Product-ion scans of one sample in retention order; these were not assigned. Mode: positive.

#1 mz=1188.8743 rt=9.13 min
mass: [808.582,184.073,809.586,786.602,782.567,749.508,146.982,787.604,810.591,625.517]
relInt: [1000,769,525,372,292,277,172,152,136,132]

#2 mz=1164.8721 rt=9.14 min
mass: [808.584,184.073,809.586,782.565,749.509,146.981,783.571,760.583,625.516,786.598]
relInt: [1000,658,468,270,214,176,162,149,143,124]

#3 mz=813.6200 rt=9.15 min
mass: [184.073,810.591,146.982,627.523,751.516,626.521,185.076,811.596,750.511,809.585]
relInt: [1000,165,163,86,82,68,61,54,48,42]

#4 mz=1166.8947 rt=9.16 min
mass: [808.584,184.073,809.586,749.514,782.566,783.574,786.600,760.584,625.519,146.983]
relInt: [1000,886,480,223,213,165,162,154,152,147]

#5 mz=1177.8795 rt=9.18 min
mass: [184.073,808.583,782.566,786.599,783.570,146.982,809.585,749.509,760.581,625.518]
relInt: [1000,408,289,188,161,160,155,122,101,90]

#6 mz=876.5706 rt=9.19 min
mass: [808.583,809.586,749.508,625.522,750.516,502.330,146.981,603.538,184.072,810.594]
relInt: [1000,544,356,244,173,143,132,130,120,111]

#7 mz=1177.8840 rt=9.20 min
mass: [184.074,808.583,782.567,786.603,809.586,146.982,749.510,760.587,783.575,787.603]
relInt: [1000,452,284,238,229,214,179,146,130,118]

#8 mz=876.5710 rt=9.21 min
mass: [808.584,809.584,749.511,146.981,625.516,810.589,626.528,750.513,502.335,184.073]
relInt: [1000,554,284,281,196,168,135,131,123,113]

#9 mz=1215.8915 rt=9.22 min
mass: [184.073,808.584,809.589,782.565,858.609,786.599,625.518,810.590,749.505,146.981]
relInt: [1000,880,403,344,270,210,174,163,147,142]

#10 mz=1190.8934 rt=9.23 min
mass: [184.073,808.582,809.586,786.603,782.565,749.510,625.517,146.982,787.605,810.587]
relInt: [1000,895,442,327,266,231,172,167,141,130]

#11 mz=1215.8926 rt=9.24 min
mass: [184.073,808.583,809.586,782.565,786.600,146.983,749.508,858.603,859.603,625.518]
relInt: [1000,983,621,346,281,279,262,256,174,167]

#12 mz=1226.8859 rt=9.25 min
mass: [808.582,809.585,184.074,782.566,749.508,625.516,858.600,810.591,750.511,859.599]
relInt: [1000,474,363,218,215,200,193,183,154,140]

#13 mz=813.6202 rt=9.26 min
mass: [184.073,146.982,810.590,627.524,751.513,626.520,185.078,811.596,750.513,809.584]
relInt: [1000,160,154,81,77,66,59,44,44,44]

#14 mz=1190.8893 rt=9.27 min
mass: [184.073,808.583,809.586,786.602,782.565,749.510,625.518,146.982,787.602,810.592]
relInt: [1000,982,436,339,234,225,166,164,164,149]

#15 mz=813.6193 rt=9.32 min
mass: [184.073,810.590,146.982,627.525,751.515,185.076,626.521,809.584,811.595,750.512]
relInt: [1000,163,156,80,71,69,69,62,52,46]

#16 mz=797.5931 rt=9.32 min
mass: [184.073,146.982,749.509,185.077,782.563,625.518,657.582,603.536,786.600,783.564]
relInt: [1000,142,83,78,64,62,59,54,52,49]

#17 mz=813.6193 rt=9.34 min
mass: [184.073,810.590,146.982,751.516,627.522,185.077,626.520,811.598,750.514,809.584]
relInt: [1000,164,151,80,76,67,63,50,49,45]

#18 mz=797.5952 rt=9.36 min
mass: [184.073,146.981,749.511,625.519,782.570,185.074,786.593,657.584,723.493,599.498]
relInt: [1000,173,81,74,67,53,52,48,41,31]

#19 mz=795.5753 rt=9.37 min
mass: [184.073,146.982,786.600,185.077,782.567,625.518,657.586,603.534,749.508,599.506]
relInt: [1000,127,61,60,59,57,56,51,49,35]

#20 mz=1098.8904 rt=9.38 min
mass: [496.358,1098.887,497.362,808.583,782.570,809.581,146.981,184.074,498.355,783.568]
relInt: [1000,441,288,214,100,99,65,65,60,54]

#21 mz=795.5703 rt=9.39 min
mass: [184.073,146.982,625.518,749.510,185.075,786.600,782.562,626.515,723.493,653.552]
relInt: [1000,142,79,74,72,62,52,41,39,36]

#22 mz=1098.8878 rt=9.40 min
mass: [496.360,1098.882,497.361,808.583,809.585,749.507,782.562,184.074,498.357,783.571]
relInt: [1000,425,328,159,114,69,66,60,59,52]

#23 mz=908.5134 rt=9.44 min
mass: [283.020,305.981,908.505,629.553,184.073,306.986,284.022,303.980,307.983,104.108]
relInt: [1000,717,399,152,111,108,74,66,64,48]

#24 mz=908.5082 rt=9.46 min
mass: [283.018,305.981,908.510,629.549,184.071,306.977,630.564,651.532,303.997,284.029]
relInt: [1000,592,369,157,135,124,72,60,53,50]

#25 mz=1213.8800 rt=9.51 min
mass: [184.073,808.583,809.588,786.605,782.569,858.596,146.981,749.514,859.606,625.516]
relInt: [1000,871,436,274,225,207,166,165,156,144]

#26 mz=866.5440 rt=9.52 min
mass: [603.536,184.073,808.589,604.544,262.051,809.587,749.519,625.522,146.981,605.541]
relInt: [1000,882,567,445,292,245,172,151,142,98]

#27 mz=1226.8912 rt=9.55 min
mass: [808.582,184.073,809.589,749.510,858.596,810.584,782.568,786.596,859.595,625.513]
relInt: [1000,508,413,283,266,200,178,173,141,134]

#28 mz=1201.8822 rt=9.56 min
mass: [808.583,184.074,809.586,749.513,810.594,146.981,625.521,782.565,750.510,786.601]
relInt: [1000,493,433,216,158,156,153,110,92,92]

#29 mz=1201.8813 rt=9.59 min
mass: [808.585,809.586,184.073,749.514,146.982,625.520,810.594,786.604,782.573,858.593]
relInt: [1000,461,450,245,170,169,138,98,92,77]

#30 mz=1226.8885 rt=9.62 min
mass: [808.579,184.074,809.588,858.600,782.567,749.510,625.516,786.601,146.981,810.586]
relInt: [1000,848,469,401,334,313,266,242,236,206]

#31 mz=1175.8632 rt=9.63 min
mass: [184.074,808.583,782.568,786.599,809.590,760.585,783.573,146.983,787.604,625.519]
relInt: [1000,543,330,252,239,172,151,130,128,121]

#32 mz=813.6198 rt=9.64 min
mass: [184.073,810.590,146.982,627.522,185.077,751.514,811.598,626.522,813.618,750.513]
relInt: [1000,145,121,72,66,61,56,56,36,36]

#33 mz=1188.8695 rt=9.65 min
mass: [184.073,808.584,809.588,786.600,749.512,782.569,787.604,146.982,810.590,625.515]
relInt: [1000,874,368,334,249,243,182,147,116,111]

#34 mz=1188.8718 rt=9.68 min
mass: [184.073,808.583,809.585,786.600,749.509,782.568,787.605,625.518,146.981,750.513]
relInt: [1000,945,430,370,231,219,177,157,150,100]

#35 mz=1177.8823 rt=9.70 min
mass: [184.073,808.584,782.569,786.600,809.585,760.587,787.604,749.510,783.568,146.982]
relInt: [1000,511,302,240,195,165,156,155,129,117]

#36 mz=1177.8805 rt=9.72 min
mass: [184.073,808.584,782.571,786.600,809.588,760.583,146.982,783.578,749.510,787.606]
relInt: [1000,494,287,234,215,139,122,120,110,99]

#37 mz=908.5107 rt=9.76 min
mass: [305.980,283.020,908.505,306.982,651.538,303.983,184.075,629.557,104.106,289.987]
relInt: [1000,713,470,200,103,98,93,75,68,53]

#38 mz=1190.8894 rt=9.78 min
mass: [184.074,808.583,786.600,809.590,749.509,782.569,146.981,787.602,810.591,625.523]
relInt: [1000,800,369,362,256,179,177,172,130,103]

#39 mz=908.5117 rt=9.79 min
mass: [305.981,283.020,908.506,306.984,629.549,184.072,630.557,307.979,303.986,286.988]
relInt: [1000,617,468,120,112,77,75,50,48,47]

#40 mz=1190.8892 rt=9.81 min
mass: [184.073,808.585,809.586,786.602,749.510,625.514,782.567,787.609,146.982,750.513]
relInt: [1000,708,338,309,224,158,156,116,110,102]

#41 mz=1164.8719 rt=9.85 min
mass: [184.074,782.563,808.584,760.584,783.566,809.586,185.077,786.598,761.592,146.982]
relInt: [1000,366,337,181,174,169,126,121,102,79]

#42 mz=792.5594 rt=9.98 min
mass: [184.073,185.076,605.550,186.078,606.555,789.610,788.607,125.000,607.558,790.616]
relInt: [1000,263,247,166,115,69,35,28,20,19]

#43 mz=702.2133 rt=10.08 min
mass: [184.073,355.071,356.070,299.063,281.051,341.019,359.030,223.064,285.012,429.089]
relInt: [1000,709,226,219,211,199,194,192,191,168]

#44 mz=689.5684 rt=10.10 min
mass: [689.568,461.362,523.471,411.346,184.074,495.441,687.651,433.324,686.655,439.382]
relInt: [1000,99,85,82,76,76,74,71,68,58]

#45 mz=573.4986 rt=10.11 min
mass: [573.496,571.469,571.406,79.054]
relInt: [1000,61,37,31]

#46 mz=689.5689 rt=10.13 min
mass: [689.570,411.348,495.439,439.373,686.642,433.331,184.071,461.354,687.443,467.406]
relInt: [1000,126,102,92,87,83,66,64,61,60]

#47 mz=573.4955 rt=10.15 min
mass: [573.497,571.457,215.125,123.042,571.502]
relInt: [1000,42,24,22,20]

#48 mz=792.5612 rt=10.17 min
mass: [184.073,605.551,185.076,606.553,186.078,789.611,788.606,607.553,124.999,265.253]
relInt: [1000,369,288,166,159,61,44,35,28,25]

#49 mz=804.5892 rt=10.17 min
mass: [146.982,625.516,749.509,603.536,184.074,626.520,750.513,86.097,604.539,804.587]
relInt: [1000,822,764,417,414,308,249,127,117,66]

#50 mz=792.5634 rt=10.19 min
mass: [184.073,605.550,185.077,606.554,186.078,789.609,788.607,607.558,604.540,352.285]
relInt: [1000,383,292,162,158,73,38,36,25,24]

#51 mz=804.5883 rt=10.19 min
mass: [146.982,625.516,749.509,184.074,603.534,626.522,750.513,604.539,86.097,465.236]
relInt: [1000,789,712,400,316,276,258,121,85,55]

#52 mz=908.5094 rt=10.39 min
mass: [305.980,283.019,908.508,306.982,629.546,651.533,284.022,630.547,303.984,307.977]
relInt: [1000,834,441,229,120,74,66,62,51,46]

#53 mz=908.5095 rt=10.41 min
mass: [305.980,283.021,908.511,306.981,629.553,630.547,651.532,307.987,653.551,603.528]
relInt: [1000,946,477,299,266,147,119,67,63,57]

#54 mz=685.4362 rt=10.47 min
mass: [685.435,411.347,439.380,461.360,433.330,495.438,467.413,523.474,412.351,383.321]
relInt: [1000,697,518,395,335,300,265,202,183,157]

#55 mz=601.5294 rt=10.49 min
mass: [601.527,178.999,557.503,599.505,251.156]
relInt: [1000,36,31,28,23]

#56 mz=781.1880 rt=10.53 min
mass: [184.073,781.188,641.587,355.070,357.070,125.000,356.070,86.097,642.591,146.982]
relInt: [1000,162,34,27,22,21,20,17,16,15]

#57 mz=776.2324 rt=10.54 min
mass: [184.073,355.071,356.070,359.028,299.062,223.064,371.100,281.051,341.018,357.068]
relInt: [1000,480,164,160,159,150,143,103,99,92]

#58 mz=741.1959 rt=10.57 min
mass: [184.073,605.550,299.063,281.051,603.534,359.029,149.045,341.016,239.095,415.038]
relInt: [1000,620,276,180,178,138,123,118,88,85]

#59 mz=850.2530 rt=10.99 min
mass: [355.070,371.101,356.070,429.090,223.064,359.028,299.061,341.018,357.066,281.052]
relInt: [1000,392,313,274,241,237,231,190,184,160]

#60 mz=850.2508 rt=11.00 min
mass: [355.070,356.071,371.102,299.062,359.029,429.087,223.064,281.052,357.068,341.019]
relInt: [1000,349,345,271,258,222,220,203,194,168]

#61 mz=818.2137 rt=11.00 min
mass: [355.069,299.062,356.072,184.073,281.051,221.084,239.094,357.066,285.009,359.030]
relInt: [1000,452,384,360,349,280,278,272,186,182]

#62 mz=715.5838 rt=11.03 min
mass: [715.584,411.349,577.519,437.366,551.508,578.520,127.113,109.104,239.240,552.503]
relInt: [1000,358,339,182,87,83,78,78,70,70]

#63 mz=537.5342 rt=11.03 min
mass: [282.280,283.281,299.307,281.295,355.069,256.264,535.322,209.119,363.171,307.105]
relInt: [1000,210,143,108,65,59,59,56,55,54]

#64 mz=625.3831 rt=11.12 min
mass: [622.029,623.032,540.007,477.989,558.017,475.993,393.970,455.987,541.011,413.977]
relInt: [1000,259,114,44,31,28,26,24,23,18]

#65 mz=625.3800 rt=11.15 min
mass: [622.029,623.032,540.006,477.989,558.016,541.008,393.970,475.993,455.990,413.978]
relInt: [1000,247,126,46,37,29,29,28,25,21]

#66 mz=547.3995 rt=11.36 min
mass: [305.137,193.012,306.143,545.389,298.346,123.039]
relInt: [1000,817,493,394,303,171]

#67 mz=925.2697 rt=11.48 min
mass: [355.070,371.102,429.088,356.070,359.029,357.066,299.062,223.063,285.008,445.122]
relInt: [1000,441,362,304,251,251,243,178,178,175]

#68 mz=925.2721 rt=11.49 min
mass: [355.071,371.101,429.088,299.059,356.072,359.031,357.066,223.063,281.052,341.019]
relInt: [1000,414,271,265,256,238,189,168,166,161]

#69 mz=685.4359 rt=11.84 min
mass: [685.436]
relInt: [1000]

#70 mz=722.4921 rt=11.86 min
mass: [685.436,686.439,551.330,607.391,495.266,663.455,552.334,608.394,664.455,496.269]
relInt: [1000,305,267,217,208,156,91,87,79,71]

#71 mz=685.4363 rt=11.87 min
mass: [685.436,685.311]
relInt: [1000,6]

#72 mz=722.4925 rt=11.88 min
mass: [685.435,686.439,551.329,495.266,607.391,663.453,608.395,552.333,496.267,664.459]
relInt: [1000,297,222,194,181,121,84,76,59,58]

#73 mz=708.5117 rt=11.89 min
mass: [551.328,495.266,607.389,663.453,552.337,608.396,664.454,496.273,439.208,609.400]
relInt: [1000,730,642,493,357,280,265,236,115,101]

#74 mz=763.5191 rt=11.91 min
mass: [184.073,101.071,185.077,760.578,761.591,411.347,605.547]
relInt: [1000,319,194,104,80,59,52]

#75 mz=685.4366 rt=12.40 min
mass: [685.435,181.088]
relInt: [1000,51]

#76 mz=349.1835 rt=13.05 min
mass: [349.182,347.166,293.133,347.127]
relInt: [1000,111,84,35]

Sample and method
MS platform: maXis
This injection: a blank or control run
Sample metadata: material: food; method: C18 RP-UPLC, Bruker maXis Impact QTOF; extract: ethanol
Title: ONR - Human Diet - QTOF
Keywords: food
Accession: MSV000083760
